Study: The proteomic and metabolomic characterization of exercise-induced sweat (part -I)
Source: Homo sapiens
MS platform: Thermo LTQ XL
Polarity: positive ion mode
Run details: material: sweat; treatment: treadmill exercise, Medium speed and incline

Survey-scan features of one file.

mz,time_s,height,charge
90.055,3,1.3e5,-
124.087,6,1.2e5,-
90.055,6,1.1e5,-
195.122,8,9.6e4,-
87.091,9,1.4e5,-
75.099,9,1.0e5,-
86.096,12,1.2e5,-
83.060,12,1.0e5,-
90.055,16,1.1e5,-
409.148,18,1.0e5,-
86.096,18,1.2e5,-
409.150,21,9.2e4,-
86.096,22,1.1e5,-
75.100,23,1.0e5,-
195.123,25,9.7e4,-
87.091,26,1.3e5,-
86.096,31,1.1e5,-
124.086,31,1.3e5,-
74.060,37,1.2e5,-
270.191,37,1.0e5,-
90.054,38,1.1e5,-
197.103,47,1.3e5,-
81.988,52,1.1e5,-
90.055,54,1.2e5,-
87.091,58,1.0e5,-
86.096,58,9.3e4,-
87.091,60,1.3e5,-
212.150,60,1.1e5,-
102.066,60,8.2e4,-
83.060,63,8.0e4,-
186.858,66,1.1e5,-
78.066,67,1.1e5,-
73.076,69,1.1e5,-
86.096,72,1.1e5,-
344.301,76,1.3e5,-
74.060,76,1.2e5,-
283.050,78,1.1e5,-
86.096,79,7.8e4,-
79.990,80,8.1e4,-
186.883,80,1.2e5,-
150.113,86,9.8e4,-
74.060,87,1.3e5,-
287.231,87,1.3e5,-
275.110,88,1.3e5,-
124.087,89,9.5e4,-
90.055,90,8.7e4,-
124.086,95,1.2e5,-
90.055,95,1.1e5,-
87.091,95,1.0e5,-
90.055,96,1.3e5,-
186.857,101,1.0e5,-
86.096,101,1.0e5,-
124.087,103,1.1e5,-
124.087,108,1.2e5,-
90.055,111,1.1e5,-
124.087,112,1.1e5,-
86.096,114,9.6e4,-
124.087,115,1.3e5,-
124.087,117,9.5e4,-
73.076,118,8.7e4,-
220.108,120,8.6e4,-
86.096,121,1.0e5,-
195.123,121,1.2e5,-
87.092,121,1.0e5,-
74.060,122,1.2e5,-
217.104,126,1.3e5,-
116.070,126,1.0e5,-
90.055,128,1.1e5,-
86.096,130,1.2e5,-
217.104,132,1.4e5,-
87.092,132,1.2e5,-
186.875,133,1.3e5,-
143.049,134,1.1e5,-
90.055,136,9.1e4,-
124.087,138,1.3e5,-
409.154,139,1.0e5,-
86.097,140,7.6e4,-
87.091,140,1.1e5,-
90.055,141,8.8e4,-
124.086,143,1.1e5,-
90.055,146,1.1e5,-
217.105,146,1.3e5,-
124.087,146,9.5e4,-
186.863,148,1.0e5,-
186.887,148,1.3e5,-
87.091,149,1.3e5,-
116.070,150,1.2e5,-
87.091,151,1.1e5,-
86.096,152,1.0e5,-
217.105,153,1.1e5,-
87.092,153,1.2e5,-
409.153,153,1.0e5,-
195.123,154,1.2e5,-
86.096,156,9.8e4,-
217.105,157,9.2e4,-
90.055,158,1.1e5,-
195.122,159,1.2e5,-
124.086,164,8.6e4,-
74.060,165,1.2e5,-
195.123,166,1.1e5,-
90.055,167,8.0e4,-
409.149,167,1.3e5,-
74.060,168,1.1e5,-
90.091,170,1.2e5,-
195.122,173,1.3e5,-
130.050,173,9.4e4,-
90.091,174,1.3e5,-
186.883,175,1.3e5,-
353.122,175,1.2e5,-
74.060,178,9.2e4,-
90.055,181,1.3e5,-
87.092,183,1.1e5,-
87.091,188,1.2e5,-
195.123,188,1.1e5,-
61.039,189,1.1e5,-
90.091,191,1.1e5,-
90.055,191,1.1e5,-
166.086,192,1.1e5,-
409.151,192,1.1e5,-
61.039,194,1.1e5,-
90.055,194,1.2e5,-
115.086,196,1.0e5,-
61.039,196,1.0e5,-
87.091,199,1.0e5,-
195.122,201,1.0e5,-
90.055,202,1.2e5,-
87.092,203,1.2e5,-
92.110,203,9.0e4,-
186.864,204,1.2e5,-
186.887,205,1.4e5,-
115.086,205,1.2e5,-
74.060,206,1.3e5,-
90.055,208,8.7e4,-
90.091,209,1.2e5,-
195.122,211,1.4e5,-
124.087,211,1.3e5,-
87.092,211,1.2e5,-
90.091,212,1.2e5,-
87.091,214,1.3e5,-
90.055,216,1.2e5,-
61.039,217,1.2e5,-
74.060,218,1.2e5,-
139.050,223,9.9e4,-
74.060,226,1.1e5,-
139.050,226,1.0e5,-
121.081,230,1.2e5,-
90.055,231,1.1e5,-
70.065,234,9.4e4,-
156.072,237,9.4e4,-
374.808,237,1.3e5,-
72.080,239,1.4e5,-
74.060,241,1.1e5,-
74.060,243,9.5e4,-
86.096,243,1.3e5,-
79.997,244,1.3e5,-
115.086,244,1.1e5,-
90.091,245,1.4e5,-
90.054,245,1.2e5,-
115.086,248,1.3e5,-
233.079,248,1.0e5,-
90.091,249,1.1e5,-
72.081,250,1.2e5,-
90.091,251,1.0e5,-
165.055,252,7.4e4,-
90.055,254,9.8e4,-
74.060,254,1.2e5,-
72.081,255,1.2e5,-
268.020,256,1.1e5,-
86.096,257,1.2e5,-
115.086,259,7.9e4,-
61.039,260,1.2e5,-
90.055,260,1.2e5,-
233.079,262,1.3e5,-
72.081,262,1.1e5,-
124.087,264,1.3e5,-
74.060,264,1.3e5,-
86.096,264,1.2e5,-
72.081,264,1.2e5,-
90.091,265,1.0e5,-
90.055,267,1.2e5,-
72.081,268,1.2e5,-
90.091,268,1.0e5,-
122.924,269,1.2e5,-
124.087,270,1.2e5,-
74.060,270,1.2e5,-
86.096,272,1.3e5,-
72.080,272,1.2e5,-
124.087,276,1.3e5,-
115.086,278,9.9e4,-
62.060,283,1.1e5,-
363.929,284,1.3e5,-
62.060,286,1.1e5,-
86.096,292,1.0e5,-
498.901,295,1.3e5,-
86.096,296,1.1e5,-
124.100,297,1.2e5,-
124.087,299,1.0e5,-
124.087,302,1.1e5,-
195.124,304,1.2e5,-
75.100,305,1.1e5,-
